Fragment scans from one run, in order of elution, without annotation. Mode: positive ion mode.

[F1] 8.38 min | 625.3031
peaks = [(622.028, 100.0), (623.031, 25.2), (540.005, 13.7), (625.302, 8.3), (477.988, 5.7), (558.016, 4.7), (475.991, 3.5), (552.271, 3.3), (393.969, 3.3), (455.985, 3.2)]

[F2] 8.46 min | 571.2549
peaks = [(571.255, 100.0), (511.233, 83.1), (512.238, 31.9), (439.214, 5.0)]

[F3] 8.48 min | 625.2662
peaks = [(622.029, 100.0), (625.265, 32.4), (623.032, 24.6), (538.257, 15.6), (540.006, 13.6), (565.244, 11.7), (566.249, 8.4), (539.260, 6.4), (477.989, 6.1), (558.016, 4.9)]

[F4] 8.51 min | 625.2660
peaks = [(622.029, 100.0), (623.031, 25.2), (540.005, 14.6), (625.266, 9.7), (538.256, 6.0), (477.988, 4.7), (558.017, 4.7), (565.245, 4.6), (566.250, 3.5), (393.968, 3.1)]

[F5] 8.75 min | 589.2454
peaks = [(533.255, 100.0), (534.258, 15.4), (505.223, 10.7), (460.226, 9.9), (461.233, 8.5), (565.280, 6.7), (564.237, 6.3), (447.217, 4.8), (492.251, 4.3)]

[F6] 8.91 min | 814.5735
peaks = [(755.498, 100.0), (814.575, 62.0), (184.071, 58.8), (756.502, 47.3), (631.507, 29.3), (146.980, 27.3), (757.506, 13.5), (632.510, 13.3), (609.524, 12.3), (610.526, 5.1)]

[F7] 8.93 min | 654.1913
peaks = [(594.167, 100.0), (539.243, 91.6), (596.167, 38.3), (595.170, 35.5), (540.243, 34.6), (597.171, 13.9), (615.261, 10.6), (494.152, 7.8), (496.151, 7.4), (541.244, 6.6)]

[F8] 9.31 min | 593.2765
peaks = [(593.275, 100.0), (533.254, 23.5), (534.263, 14.8), (591.262, 6.3), (591.388, 5.2)]

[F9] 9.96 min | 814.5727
peaks = [(184.072, 100.0), (755.501, 25.4), (814.572, 15.2), (756.505, 10.9), (146.979, 10.4), (631.507, 8.0), (185.074, 6.3), (629.547, 4.8), (627.537, 4.7), (609.522, 4.2)]

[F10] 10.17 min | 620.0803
peaks = [(540.006, 100.0), (477.988, 39.9), (558.015, 30.3), (475.993, 21.1), (455.988, 17.4), (393.970, 16.6), (413.977, 14.4), (415.973, 13.9), (541.007, 10.7), (620.080, 10.1)]

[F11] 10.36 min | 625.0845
peaks = [(622.029, 100.0), (623.032, 18.1), (540.006, 11.9), (477.989, 5.4), (558.015, 4.5)]

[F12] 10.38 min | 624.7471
peaks = [(622.029, 100.0), (623.033, 16.4), (540.006, 11.2), (477.988, 4.4), (558.016, 3.6), (475.991, 3.2)]

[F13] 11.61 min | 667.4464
peaks = [(667.453, 100.0), (667.789, 85.0), (667.100, 26.5), (666.772, 18.6)]

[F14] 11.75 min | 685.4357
peaks = [(685.438, 100.0), (671.119, 2.2)]

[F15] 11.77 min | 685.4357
peaks = [(685.437, 100.0), (683.964, 1.1)]

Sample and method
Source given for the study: food metagenome
Instrument: maXis
Sample: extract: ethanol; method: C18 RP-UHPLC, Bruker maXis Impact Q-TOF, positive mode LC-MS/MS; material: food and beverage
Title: Global Foodomics dataset 3500
